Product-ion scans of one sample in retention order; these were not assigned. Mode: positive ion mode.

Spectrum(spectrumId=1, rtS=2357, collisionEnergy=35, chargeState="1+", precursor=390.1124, ms2=[(164.1539, 8), (221.2263, 8), (251.7976, 8), (252.7280, 10), (280.8062, 9), (287.8433, 8), (292.0279, 13), (294.2608, 9), (304.1856, 10), (307.9995, 100), (312.9596, 13), (315.2493, 8), (319.1069, 16), (319.8201, 19), (321.9535, 11), (325.3596, 9), (333.0382, 8), (333.9295, 11), (343.2700, 8), (344.0998, 15), (346.0786, 10), (348.3234, 11), (349.0021, 24), (354.1792, 11), (371.2691, 45), (372.1566, 35), (373.1453, 9), (375.9553, 12)])

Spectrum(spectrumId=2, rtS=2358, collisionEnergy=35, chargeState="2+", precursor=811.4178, ms2=[(665.8865, 8), (666.4935, 6), (680.0831, 48), (680.9764, 10), (722.3582, 7), (723.1232, 8), (727.6795, 7), (736.5941, 100), (737.5214, 22), (788.1845, 21), (789.0583, 5), (793.2128, 7), (794.0370, 7), (801.7250, 7), (1065.4652, 8), (1164.5846, 15), (1165.5724, 13), (1221.5638, 7), (1222.5480, 6)])

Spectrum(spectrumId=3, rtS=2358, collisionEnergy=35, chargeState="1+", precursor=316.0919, ms2=[(133.0289, 12), (134.0628, 14), (151.0100, 8), (162.0775, 13), (164.9198, 6), (190.1472, 6), (199.1246, 19), (205.8737, 7), (213.0320, 12), (219.1944, 7), (221.1435, 6), (237.1407, 7), (242.2695, 31), (251.3083, 23), (259.0529, 9), (260.9397, 100), (272.9740, 33), (273.7907, 23), (275.0535, 13), (279.0127, 21), (279.9632, 8), (287.7536, 28), (289.0943, 9), (297.3303, 55), (298.2729, 94), (300.2216, 8), (301.8175, 11), (313.3902, 8)])

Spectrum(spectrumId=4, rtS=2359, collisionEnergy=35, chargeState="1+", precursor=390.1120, ms2=[(163.9641, 27), (165.1111, 30), (186.1487, 17), (207.1676, 12), (283.8572, 13), (291.3444, 14), (308.0598, 73), (319.1950, 19), (322.1790, 39), (331.2800, 19), (334.0321, 12), (334.9372, 23), (341.2274, 12), (344.1519, 16), (347.3374, 47), (348.7315, 19), (351.8142, 14), (358.3084, 14), (362.7754, 26), (363.8071, 16), (371.2833, 62), (372.3399, 100), (373.2192, 12), (374.4138, 23), (375.3571, 25), (380.6602, 14), (381.3347, 17), (386.8692, 27)])

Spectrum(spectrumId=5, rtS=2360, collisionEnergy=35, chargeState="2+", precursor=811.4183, ms2=[(665.9731, 10), (680.0910, 45), (680.9870, 8), (722.6231, 11), (727.6760, 4), (736.5870, 100), (737.5158, 20), (787.8421, 12), (788.5767, 11), (793.2390, 9), (801.6920, 6), (1065.4685, 7), (1164.5662, 15), (1165.5776, 11), (1221.6514, 7), (1222.6499, 4)])

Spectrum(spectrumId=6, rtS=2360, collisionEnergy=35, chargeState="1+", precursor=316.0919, ms2=[(134.1464, 17), (233.2643, 9), (240.2790, 27), (247.3009, 13), (250.2163, 18), (257.1539, 14), (259.2314, 26), (261.0331, 94), (270.3207, 16), (273.0131, 41), (274.0272, 28), (275.0284, 17), (279.0106, 14), (280.2264, 69), (285.8145, 10), (287.1822, 9), (288.1645, 39), (289.8109, 9), (291.0165, 15), (292.8317, 32), (296.7130, 7), (298.2278, 100), (300.0870, 7), (301.1490, 8), (302.1913, 15), (306.8844, 26), (308.7686, 35), (313.0489, 7)])

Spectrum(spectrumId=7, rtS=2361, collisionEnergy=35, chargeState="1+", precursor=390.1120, ms2=[(136.9927, 5), (164.1305, 24), (165.1683, 19), (239.1346, 7), (249.2249, 8), (259.2274, 8), (264.2006, 7), (284.2215, 10), (293.3286, 10), (297.9025, 7), (308.0150, 100), (321.8144, 16), (333.1966, 19), (333.8662, 14), (334.8036, 18), (343.0945, 15), (344.1870, 17), (345.9719, 34), (347.1176, 26), (350.0397, 10), (354.0757, 7), (367.3301, 6), (368.1277, 7), (372.3794, 25), (374.9398, 39), (376.1404, 17), (380.9967, 26), (386.7131, 9)])

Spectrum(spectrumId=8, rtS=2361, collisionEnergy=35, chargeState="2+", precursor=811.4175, ms2=[(666.0803, 13), (680.0939, 46), (681.0582, 9), (722.3696, 7), (723.0925, 8), (727.7811, 4), (736.5883, 100), (737.5342, 15), (788.0974, 16), (788.9177, 4), (793.6016, 7), (801.8181, 7), (1065.4729, 7), (1164.4868, 15), (1165.5132, 8), (1221.5403, 5), (1222.5342, 4)])

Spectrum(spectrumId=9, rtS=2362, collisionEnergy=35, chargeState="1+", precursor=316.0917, ms2=[(119.9971, 23), (133.1776, 6), (173.0192, 5), (175.1334, 9), (181.0777, 5), (187.2178, 23), (195.0660, 5), (243.8937, 24), (250.7584, 12), (252.2946, 28), (256.0011, 21), (261.0027, 96), (266.3110, 12), (271.9466, 6), (273.2704, 66), (274.9698, 5), (279.0811, 6), (280.2751, 29), (280.8822, 25), (283.3417, 7), (286.2806, 15), (288.1576, 34), (297.2054, 32), (298.2218, 100), (299.7817, 12), (300.7188, 12), (301.3401, 18), (302.1420, 19)])

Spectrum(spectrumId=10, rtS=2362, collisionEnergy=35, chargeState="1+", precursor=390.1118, ms2=[(135.1643, 12), (164.1062, 24), (164.8792, 10), (166.1679, 15), (237.0223, 15), (263.3144, 13), (279.2090, 11), (287.8546, 8), (298.2565, 8), (308.0757, 99), (318.1196, 10), (319.3063, 24), (322.0572, 14), (334.8705, 17), (342.3548, 15), (344.0776, 7), (346.1586, 8), (347.7527, 19), (349.2380, 13), (362.4149, 8), (371.7120, 100), (373.1538, 17), (374.1259, 9), (375.0875, 25), (376.0514, 12), (381.2725, 12), (382.3776, 8), (387.0241, 9)])

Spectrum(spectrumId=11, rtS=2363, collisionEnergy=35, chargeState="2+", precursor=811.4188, ms2=[(666.0898, 11), (680.1008, 43), (681.0173, 10), (722.3812, 8), (723.1232, 9), (727.7857, 5), (736.5848, 100), (737.5531, 17), (788.0325, 20), (789.0397, 6), (793.2544, 8), (794.1650, 4), (801.7617, 9), (994.4954, 4), (1065.5090, 7), (1066.4773, 4), (1164.5216, 16), (1165.5530, 9), (1221.5840, 6), (1222.5793, 5)])

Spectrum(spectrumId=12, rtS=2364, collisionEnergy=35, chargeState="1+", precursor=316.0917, ms2=[(156.9820, 7), (168.2024, 11), (174.8926, 6), (204.2623, 15), (212.2479, 11), (217.0923, 6), (224.7550, 9), (227.1972, 10), (231.0086, 7), (232.0406, 13), (242.2023, 16), (249.8860, 7), (257.2749, 27), (258.3072, 9), (260.9349, 100), (265.2222, 8), (270.1373, 11), (273.1583, 38), (278.9460, 24), (280.2124, 32), (281.1404, 14), (289.8377, 27), (293.0467, 25), (294.0964, 14), (300.3389, 17), (301.2830, 22), (309.1369, 9), (313.0457, 9)])

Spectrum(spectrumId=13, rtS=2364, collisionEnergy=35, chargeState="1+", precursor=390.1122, ms2=[(164.0132, 7), (165.0672, 9), (179.9719, 8), (259.2055, 8), (285.0630, 6), (287.7883, 10), (298.2479, 24), (307.9815, 100), (315.7343, 6), (316.6619, 7), (319.2599, 16), (322.1131, 17), (332.2426, 9), (333.7257, 16), (337.2279, 16), (342.4198, 9), (343.2170, 13), (347.2184, 10), (349.0392, 10), (353.2510, 12), (359.1803, 7), (371.0694, 30), (372.2201, 37), (374.9685, 24), (375.8990, 20), (378.2134, 7), (381.1822, 11), (382.3315, 8)])

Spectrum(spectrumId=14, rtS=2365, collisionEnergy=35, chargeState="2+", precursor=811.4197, ms2=[(666.0749, 13), (680.0886, 47), (680.9244, 9), (722.6275, 12), (736.5963, 100), (737.6462, 15), (788.0386, 14), (793.1855, 5), (802.0190, 5), (1065.4542, 8), (1164.5151, 14), (1165.5909, 11), (1221.5632, 6)])

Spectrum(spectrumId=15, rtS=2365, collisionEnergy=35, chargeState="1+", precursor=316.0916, ms2=[(133.0091, 16), (134.0446, 8), (135.0607, 10), (181.1593, 8), (207.1731, 9), (219.1074, 8), (237.1882, 5), (242.2545, 7), (243.2609, 5), (254.2135, 7), (258.9719, 7), (261.0018, 100), (262.2795, 16), (269.9531, 15), (270.7844, 9), (273.1738, 25), (275.2703, 6), (279.0566, 11), (280.2134, 23), (286.0590, 12), (286.9834, 8), (288.1259, 26), (293.0143, 9), (297.7759, 95), (299.0480, 27), (299.9570, 7), (306.9236, 44), (309.2448, 13)])

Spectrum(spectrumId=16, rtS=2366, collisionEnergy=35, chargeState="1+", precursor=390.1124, ms2=[(137.0981, 12), (163.9592, 6), (167.0231, 6), (211.9589, 13), (258.1523, 6), (266.2537, 7), (279.1612, 9), (289.2066, 7), (298.2839, 28), (308.0556, 100), (313.1733, 9), (321.9922, 5), (331.1848, 6), (332.9830, 8), (334.2105, 6), (344.0547, 16), (345.1703, 21), (347.1976, 11), (347.9092, 16), (348.9866, 14), (353.2129, 8), (358.2883, 11), (361.8259, 8), (363.3853, 9), (371.2019, 28), (373.3659, 8), (374.9411, 13), (376.0006, 11)])

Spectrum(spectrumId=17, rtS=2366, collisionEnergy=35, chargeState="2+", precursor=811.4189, ms2=[(666.0563, 21), (680.0862, 84), (681.0200, 16), (722.3220, 10), (723.0499, 17), (727.6812, 7), (736.3510, 100), (737.0958, 97), (788.1031, 28), (788.9122, 7), (793.3724, 15), (801.6764, 10), (994.4893, 5), (1065.4987, 13), (1066.4508, 6), (1164.5602, 27), (1165.6012, 17), (1166.6414, 5), (1221.5632, 12), (1222.6549, 6)])

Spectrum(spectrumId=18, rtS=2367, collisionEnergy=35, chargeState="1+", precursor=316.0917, ms2=[(160.0078, 9), (176.9744, 14), (189.1544, 11), (198.0836, 10), (205.2144, 10), (212.9978, 11), (217.8835, 9), (224.2286, 9), (228.8075, 8), (245.1569, 17), (250.3164, 34), (261.0492, 81), (262.2459, 18), (273.0966, 39), (274.6953, 22), (279.0965, 31), (280.2568, 20), (283.2964, 13), (288.2183, 28), (289.8672, 11), (294.0417, 17), (297.3691, 54), (298.3229, 100), (299.2556, 8), (300.6771, 39), (301.9803, 14), (306.3706, 12), (309.7058, 23)])

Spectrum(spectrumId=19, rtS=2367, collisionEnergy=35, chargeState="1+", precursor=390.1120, ms2=[(137.1080, 9), (164.2077, 13), (166.0916, 13), (249.8734, 18), (267.0670, 17), (280.1213, 10), (282.0937, 16), (298.3640, 51), (305.3042, 10), (308.0601, 100), (319.1449, 41), (321.9471, 43), (332.0787, 21), (335.2426, 17), (339.1584, 10), (341.9846, 13), (344.1248, 24), (346.0467, 13), (354.2511, 10), (362.2991, 15), (363.0974, 17), (364.0484, 9), (370.4466, 16), (371.7020, 16), (372.3813, 32), (375.0117, 33), (376.0003, 20), (380.8054, 12)])

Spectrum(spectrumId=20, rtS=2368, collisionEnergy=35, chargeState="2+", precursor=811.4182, ms2=[(666.1093, 11), (680.0731, 42), (680.9763, 8), (722.3828, 7), (723.0936, 8), (736.6017, 100), (737.5613, 19), (788.1454, 17), (788.9854, 4), (793.2521, 6), (802.0972, 7), (1065.5063, 8), (1164.6080, 14), (1165.6039, 9), (1221.5923, 5)])

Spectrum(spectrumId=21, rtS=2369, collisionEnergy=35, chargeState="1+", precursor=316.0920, ms2=[(106.0458, 10), (121.0708, 12), (147.0414, 9), (229.7376, 10), (231.9940, 7), (238.9738, 10), (240.8448, 6), (250.1483, 24), (255.1887, 18), (256.1877, 11), (257.8408, 10), (261.0647, 100), (263.2569, 6), (269.3061, 6), (273.2679, 36), (274.0847, 23), (274.9476, 42), (275.8277, 13), (279.1586, 46), (281.0556, 5), (287.9299, 40), (288.9226, 9), (291.7974, 8), (295.2611, 17), (297.3047, 22), (298.3311, 96), (300.1931, 17), (307.8121, 11)])

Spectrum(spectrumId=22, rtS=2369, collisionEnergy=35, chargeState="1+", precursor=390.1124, ms2=[(164.1542, 19), (165.0492, 10), (166.1601, 18), (251.2898, 13), (267.0200, 29), (279.2075, 11), (284.2067, 21), (292.7838, 10), (308.0463, 100), (319.2360, 22), (332.0464, 12), (333.2797, 17), (335.0293, 18), (342.3914, 39), (347.2977, 11), (348.8737, 25), (354.3194, 22), (358.2807, 11), (360.9450, 20), (362.0223, 31), (363.0640, 14), (364.0192, 10), (371.2385, 25), (372.1468, 59), (375.0819, 19), (377.2296, 11), (380.7474, 23), (388.0592, 12)])

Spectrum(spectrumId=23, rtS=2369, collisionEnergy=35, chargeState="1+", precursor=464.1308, ms2=[(194.0708, 26), (195.0583, 63), (209.0791, 31), (210.9186, 28), (251.1458, 51), (258.2089, 20), (267.1711, 19), (269.1190, 85), (328.0551, 32), (332.9072, 35), (335.3027, 22), (337.2516, 19), (348.9120, 62), (350.8130, 25), (382.8900, 49), (384.6557, 19), (405.0957, 24), (418.0097, 31), (422.9252, 21), (425.1895, 22), (436.0269, 42), (436.8512, 22), (445.1905, 57), (446.1264, 100), (449.0644, 32), (451.0044, 18), (454.8018, 97), (455.7997, 21)])

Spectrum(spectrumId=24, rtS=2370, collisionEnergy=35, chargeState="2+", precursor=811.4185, ms2=[(665.7260, 8), (666.5135, 7), (680.0490, 50), (681.1541, 9), (722.6572, 11), (736.5881, 100), (737.5334, 14), (788.1400, 19), (793.0325, 6), (801.7901, 7), (1065.5447, 8), (1164.4888, 15), (1165.5457, 9), (1221.5115, 6), (1222.5636, 5)])

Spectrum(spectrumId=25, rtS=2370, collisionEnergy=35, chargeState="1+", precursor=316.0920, ms2=[(108.9529, 9), (120.0942, 9), (133.0621, 10), (190.2044, 8), (204.2088, 7), (229.2622, 14), (244.1644, 8), (250.2816, 6), (250.9906, 8), (252.1264, 7), (257.3185, 10), (261.0591, 100), (265.3216, 12), (268.0604, 6), (273.1830, 57), (274.2532, 13), (274.9532, 9), (279.3087, 21), (283.2968, 6), (288.1605, 36), (289.2480, 8), (290.1576, 10), (292.3120, 14), (297.1107, 42), (297.7773, 20), (301.1648, 20), (302.1706, 11), (306.7408, 31)])

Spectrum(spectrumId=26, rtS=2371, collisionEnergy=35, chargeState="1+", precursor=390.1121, ms2=[(164.1312, 12), (254.9790, 24), (267.2350, 17), (273.8521, 8), (294.2993, 8), (298.3302, 28), (300.9023, 9), (307.9806, 100), (319.2181, 8), (321.9581, 25), (326.0889, 7), (328.2107, 19), (334.9169, 24), (342.3669, 52), (343.0975, 8), (344.0716, 10), (345.0818, 9), (346.0490, 17), (348.3803, 7), (349.2303, 13), (357.6679, 8), (362.1598, 16), (369.1084, 9), (371.3264, 21), (372.3163, 60), (375.1502, 12), (376.0282, 19), (381.1342, 8)])

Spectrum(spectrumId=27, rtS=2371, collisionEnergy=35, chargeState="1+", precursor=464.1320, ms2=[(195.1809, 61), (207.0684, 19), (209.1388, 36), (251.3028, 36), (269.0327, 82), (297.1483, 18), (306.9037, 34), (348.3193, 20), (365.1037, 23), (371.1513, 53), (372.1210, 28), (379.3062, 19), (383.3608, 37), (384.2847, 17), (405.2067, 30), (406.6744, 32), (417.4112, 18), (420.8417, 26), (427.1590, 17), (432.2603, 19), (435.0186, 28), (440.6662, 19), (443.0019, 28), (445.3473, 100), (446.3147, 87), (447.6811, 48), (450.2376, 17), (454.9232, 60)])

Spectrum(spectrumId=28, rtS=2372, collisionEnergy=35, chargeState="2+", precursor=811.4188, ms2=[(666.0557, 15), (680.0980, 46), (681.0268, 12), (722.5480, 12), (736.5743, 100), (737.4976, 20), (788.0591, 19), (793.6174, 8), (801.6153, 8), (994.5179, 4), (1065.4319, 8), (1164.5332, 16), (1165.5612, 10), (1221.5859, 7), (1222.6418, 5)])

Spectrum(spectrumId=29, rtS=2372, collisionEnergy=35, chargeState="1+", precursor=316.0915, ms2=[(119.9774, 7), (130.0418, 11), (132.9472, 12), (147.9271, 6), (177.1236, 13), (195.1020, 14), (200.9465, 7), (208.0678, 9), (213.9513, 7), (230.9509, 13), (233.2708, 11), (251.2654, 7), (253.7705, 8), (256.0830, 9), (258.1557, 13), (261.1080, 89), (267.2202, 6), (269.2535, 6), (270.2468, 11), (273.1552, 50), (279.0893, 8), (280.2370, 43), (286.2954, 28), (288.1823, 41), (294.2715, 18), (295.1581, 29), (298.1801, 100), (306.8058, 32)])

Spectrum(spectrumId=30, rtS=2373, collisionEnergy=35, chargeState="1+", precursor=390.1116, ms2=[(165.2145, 6), (191.9247, 5), (229.1513, 6), (252.0302, 14), (267.2594, 5), (272.8971, 14), (284.2897, 5), (307.3743, 6), (308.1047, 100), (333.8813, 11), (343.7090, 13), (346.1919, 11), (349.0075, 19), (350.3730, 9), (354.1462, 7), (358.1843, 5), (360.2943, 8), (362.2414, 9), (362.9877, 9), (367.6650, 8), (371.1057, 12), (372.2068, 41), (373.1366, 5), (374.8623, 27), (375.9879, 19), (380.8285, 23), (381.4294, 14), (382.2399, 8)])

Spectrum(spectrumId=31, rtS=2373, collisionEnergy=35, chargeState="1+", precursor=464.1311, ms2=[(193.1200, 19), (195.0739, 100), (208.0226, 33), (209.0178, 26), (251.0541, 18), (269.1222, 60), (283.2173, 16), (286.8839, 22), (332.9583, 25), (353.7303, 27), (369.0953, 23), (372.3093, 16), (379.3386, 16), (383.1542, 82), (403.4769, 15), (407.3004, 17), (408.0775, 20), (413.4231, 24), (415.2390, 29), (418.4562, 37), (422.9488, 53), (428.3723, 25), (432.3620, 17), (439.2983, 20), (445.1919, 48), (446.1501, 73), (448.3200, 30), (455.1215, 35)])

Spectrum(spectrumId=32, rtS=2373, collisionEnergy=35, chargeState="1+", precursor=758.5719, ms2=[(411.0438, 5), (426.9631, 16), (428.2949, 11), (429.0845, 12), (441.8716, 21), (442.9337, 20), (443.9875, 49), (472.1153, 6), (496.3669, 4), (502.2968, 5), (503.0729, 6), (516.0630, 62), (517.0427, 49), (518.0221, 100), (558.6595, 18), (559.3270, 16), (560.0736, 10), (645.4931, 8), (646.2806, 7), (711.7584, 4), (740.0021, 42), (741.8801, 5), (744.0849, 5)])

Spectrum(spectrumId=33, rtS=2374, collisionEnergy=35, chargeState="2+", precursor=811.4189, ms2=[(666.0878, 12), (680.1030, 49), (681.0114, 9), (722.6396, 12), (736.5955, 100), (737.4661, 18), (788.1808, 18), (793.1960, 8), (794.0113, 4), (801.7130, 5), (1065.5331, 7), (1164.5596, 16), (1165.5640, 9), (1221.5525, 5), (1222.5483, 5)])

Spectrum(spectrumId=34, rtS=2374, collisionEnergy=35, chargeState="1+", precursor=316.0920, ms2=[(133.9799, 7), (145.1836, 14), (159.8701, 10), (187.0554, 7), (208.1366, 11), (221.9489, 21), (230.2343, 12), (236.9673, 9), (241.2062, 7), (245.0223, 10), (246.1058, 8), (249.1279, 5), (254.9223, 7), (260.9174, 100), (261.9039, 12), (269.7095, 27), (272.2155, 9), (272.9509, 48), (279.2724, 12), (280.3333, 27), (288.1738, 41), (292.9669, 6), (298.3032, 92), (299.3080, 14), (300.0908, 5), (301.3022, 18), (306.8472, 40), (308.1591, 11)])

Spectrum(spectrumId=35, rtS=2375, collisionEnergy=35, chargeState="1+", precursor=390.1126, ms2=[(165.1691, 14), (265.8542, 11), (291.1920, 9), (298.1190, 10), (304.2621, 7), (308.0002, 100), (314.1582, 10), (319.3405, 19), (321.9075, 11), (330.8417, 7), (333.8774, 7), (337.0046, 7), (342.3499, 18), (348.4038, 7), (349.2116, 11), (354.0628, 15), (361.6501, 7), (363.3765, 11), (365.0688, 8), (366.7094, 11), (367.8480, 16), (371.2392, 27), (372.3375, 23), (373.0489, 7), (374.0000, 14), (375.1551, 17), (375.9986, 18), (380.9002, 18)])

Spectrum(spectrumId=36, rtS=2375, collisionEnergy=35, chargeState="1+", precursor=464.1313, ms2=[(177.2089, 19), (195.1291, 54), (209.1271, 64), (268.0815, 29), (269.1535, 33), (285.9984, 42), (293.1392, 41), (316.8826, 34), (333.3385, 43), (334.3272, 22), (335.3457, 30), (357.2910, 61), (386.8076, 19), (399.2995, 25), (404.3535, 27), (408.2260, 23), (416.8359, 49), (417.8949, 49), (420.8538, 42), (422.3824, 20), (423.1444, 28), (428.4245, 40), (440.4453, 96), (445.3152, 100), (446.3141, 98), (447.4435, 33), (454.8780, 89), (455.9500, 44)])

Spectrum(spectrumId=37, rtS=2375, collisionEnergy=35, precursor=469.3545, ms2=[(216.0787, 12), (333.4095, 8), (335.1259, 9), (346.2415, 8), (355.1546, 29), (363.0225, 8), (363.9956, 13), (368.4328, 9), (374.8362, 6), (379.0872, 10), (399.2625, 6), (405.4701, 7), (408.2408, 5), (413.2012, 7), (423.0645, 7), (424.9561, 69), (426.0561, 36), (428.0207, 27), (437.4005, 6), (438.1797, 9), (442.1901, 9), (445.7084, 18), (448.6984, 6), (451.2590, 47), (452.9258, 100), (454.0771, 52), (455.1393, 9), (460.0855, 10)])

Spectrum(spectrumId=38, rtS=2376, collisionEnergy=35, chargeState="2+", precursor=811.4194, ms2=[(666.0686, 11), (680.0942, 49), (681.0763, 8), (722.7195, 13), (736.5966, 100), (737.4691, 18), (788.0663, 18), (793.1706, 7), (794.0635, 4), (802.0676, 6), (1065.4745, 8), (1164.5751, 15), (1165.5603, 11), (1221.6246, 6), (1222.5479, 5)])

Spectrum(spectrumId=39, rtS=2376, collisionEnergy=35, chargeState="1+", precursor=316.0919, ms2=[(148.0635, 14), (151.0521, 21), (160.1341, 10), (187.0577, 10), (198.8241, 13), (207.1134, 13), (213.0541, 15), (227.2143, 9), (241.2409, 7), (243.0511, 16), (244.2402, 15), (250.1760, 13), (251.1319, 7), (255.0362, 16), (257.2795, 8), (260.8867, 67), (263.0278, 8), (271.8178, 16), (273.2294, 50), (273.8935, 10), (274.8751, 24), (279.1168, 13), (280.1100, 40), (288.2512, 47), (292.9678, 16), (295.6915, 22), (298.3375, 100), (307.6975, 10)])

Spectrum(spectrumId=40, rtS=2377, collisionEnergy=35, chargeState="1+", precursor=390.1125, ms2=[(149.0027, 8), (165.0133, 23), (178.1644, 12), (220.0573, 8), (248.2886, 13), (250.0538, 11), (250.9551, 10), (284.1591, 10), (298.1638, 41), (300.0890, 7), (308.1100, 100), (320.2387, 8), (322.2828, 21), (333.3828, 8), (335.2446, 15), (346.3676, 21), (349.1016, 16), (354.3792, 39), (360.2468, 14), (361.3375, 13), (363.3091, 9), (366.9136, 9), (368.3820, 29), (371.4576, 49), (372.4024, 60), (374.9751, 56), (376.0073, 19), (381.3093, 8)])

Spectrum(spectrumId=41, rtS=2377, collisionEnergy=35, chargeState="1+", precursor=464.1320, ms2=[(194.0128, 16), (194.9980, 33), (209.0103, 41), (210.2300, 10), (244.1236, 10), (267.1106, 11), (268.0085, 9), (269.1862, 25), (311.1989, 12), (315.3244, 15), (333.1195, 10), (345.0514, 14), (361.0587, 10), (365.1788, 12), (392.9081, 10), (395.4515, 13), (407.3862, 10), (419.9958, 9), (422.9669, 13), (436.0362, 16), (443.4105, 11), (445.3418, 100), (446.1693, 86), (447.9587, 22), (448.8799, 16), (450.7471, 10), (453.7469, 9), (455.0402, 61)])

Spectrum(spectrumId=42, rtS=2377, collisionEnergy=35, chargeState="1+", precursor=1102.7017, ms2=[(339.1541, 8), (391.2745, 4), (485.3329, 23), (486.2245, 20), (487.3961, 5), (536.2292, 5), (607.2329, 11), (608.2545, 8), (647.3455, 20), (648.3827, 24), (665.2506, 81), (666.3685, 100), (891.3199, 4), (892.3506, 10), (893.4556, 6), (989.1375, 5), (1043.0853, 5), (1044.5095, 27), (1074.7025, 5), (1084.6019, 39)])

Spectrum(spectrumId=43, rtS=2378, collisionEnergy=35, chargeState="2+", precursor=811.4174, ms2=[(665.8449, 7), (666.5449, 9), (680.1102, 48), (681.0294, 7), (722.6288, 11), (736.5676, 100), (737.5258, 19), (788.0613, 18), (789.0059, 5), (793.6792, 8), (801.7067, 6), (1065.4624, 9), (1164.5085, 15), (1165.5721, 10), (1221.5564, 5), (1222.6968, 4)])

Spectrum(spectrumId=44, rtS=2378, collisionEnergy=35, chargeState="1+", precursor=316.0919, ms2=[(147.0631, 4), (180.0628, 8), (181.0161, 5), (190.0656, 6), (218.2366, 5), (236.0592, 8), (237.2815, 5), (240.2069, 9), (250.0972, 22), (259.2265, 6), (260.9951, 89), (269.7047, 5), (273.2717, 41), (274.9955, 19), (276.9904, 5), (278.9791, 17), (279.8813, 4), (283.2444, 12), (286.2784, 22), (293.8798, 13), (298.3458, 100), (300.3369, 7), (304.9916, 5), (313.3667, 7)])

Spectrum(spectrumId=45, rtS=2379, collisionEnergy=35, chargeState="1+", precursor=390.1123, ms2=[(137.1416, 10), (164.0335, 50), (165.0724, 54), (177.8343, 14), (239.2743, 10), (255.1037, 13), (267.2405, 13), (290.2047, 10), (298.1969, 32), (305.3001, 12), (308.0310, 100), (318.1595, 15), (319.3651, 10), (324.9590, 10), (331.1333, 13), (344.0935, 16), (345.3135, 10), (347.4119, 12), (349.2386, 26), (353.1461, 18), (355.0341, 19), (361.4059, 26), (366.2370, 16), (371.1098, 51), (372.3040, 61), (374.0312, 17), (374.9872, 30), (376.0692, 55)])

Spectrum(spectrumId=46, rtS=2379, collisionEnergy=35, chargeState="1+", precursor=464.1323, ms2=[(193.1666, 24), (194.1059, 19), (195.1502, 40), (208.2603, 26), (208.9961, 56), (238.9610, 15), (268.1894, 29), (269.1356, 25), (330.3516, 14), (343.1315, 14), (364.3058, 29), (365.1593, 37), (367.7948, 17), (371.1620, 23), (384.8648, 16), (401.0489, 16), (415.4063, 28), (419.2598, 22), (419.9151, 20), (423.1596, 19), (435.1317, 18), (436.2772, 19), (440.7034, 21), (444.0327, 21), (445.3115, 41), (446.3044, 100), (448.8977, 24), (449.8306, 18)])

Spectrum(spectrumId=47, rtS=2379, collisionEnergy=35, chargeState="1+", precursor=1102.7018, ms2=[(339.1868, 4), (485.3014, 19), (486.2393, 19), (487.3214, 6), (607.2285, 7), (608.3387, 15), (647.2898, 25), (648.4001, 27), (665.2723, 100), (666.2650, 97), (746.3165, 7), (891.4326, 8), (892.4573, 12), (893.3501, 8), (971.1715, 4), (989.5891, 7), (1043.5238, 5), (1044.4781, 26), (1083.8014, 8), (1084.5750, 47)])

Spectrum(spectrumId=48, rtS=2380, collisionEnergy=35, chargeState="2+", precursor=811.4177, ms2=[(666.1188, 10), (680.1217, 53), (680.9366, 8), (722.5484, 11), (736.5924, 100), (737.5490, 14), (788.1306, 21), (789.1583, 5), (793.1597, 8), (801.7490, 6), (1065.5110, 7), (1164.5300, 15), (1165.5370, 9), (1221.6121, 6), (1222.5493, 5)])

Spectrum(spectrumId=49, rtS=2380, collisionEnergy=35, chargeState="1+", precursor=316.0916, ms2=[(109.9784, 9), (130.0578, 6), (153.8467, 10), (175.0165, 6), (177.0945, 5), (189.1913, 5), (213.2457, 16), (217.0255, 9), (241.2816, 5), (248.2361, 5), (251.1806, 12), (252.0816, 7), (252.8035, 10), (261.0531, 100), (261.8761, 17), (263.1922, 5), (264.9764, 9), (273.0194, 46), (274.3175, 5), (278.9958, 25), (280.3302, 38), (287.9412, 11), (295.2792, 13), (297.2656, 23), (298.3306, 77), (299.9494, 5), (303.2025, 14), (306.7787, 10)])

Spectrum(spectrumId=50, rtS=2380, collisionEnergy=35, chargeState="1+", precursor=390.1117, ms2=[(164.0466, 30), (165.0170, 23), (179.0674, 13), (270.7930, 12), (287.3547, 9), (308.0329, 100), (311.2154, 23), (314.2419, 12), (319.3392, 19), (330.2517, 11), (330.8523, 9), (331.7379, 18), (334.1942, 12), (335.1284, 21), (346.1934, 15), (347.3412, 8), (348.9138, 38), (353.0780, 9), (354.1260, 10), (358.7991, 15), (359.8941, 9), (362.2068, 14), (367.8741, 9), (371.3786, 36), (372.2669, 48), (375.0616, 30), (377.3385, 19), (380.7917, 18)])

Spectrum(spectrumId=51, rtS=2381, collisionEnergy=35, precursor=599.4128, ms2=[(221.1169, 10), (415.3313, 6), (441.3922, 7), (493.4445, 6), (507.3071, 100), (563.3539, 6), (581.3114, 23)])

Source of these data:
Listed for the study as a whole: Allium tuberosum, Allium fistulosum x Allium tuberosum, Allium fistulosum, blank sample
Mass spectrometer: LTQ-FT (Thermo Fisher Scientific)
Sample: tissue: leaf; organism: Allium fistulosum x Allium tuberosum; cultivar: Nakamidori
Dataset: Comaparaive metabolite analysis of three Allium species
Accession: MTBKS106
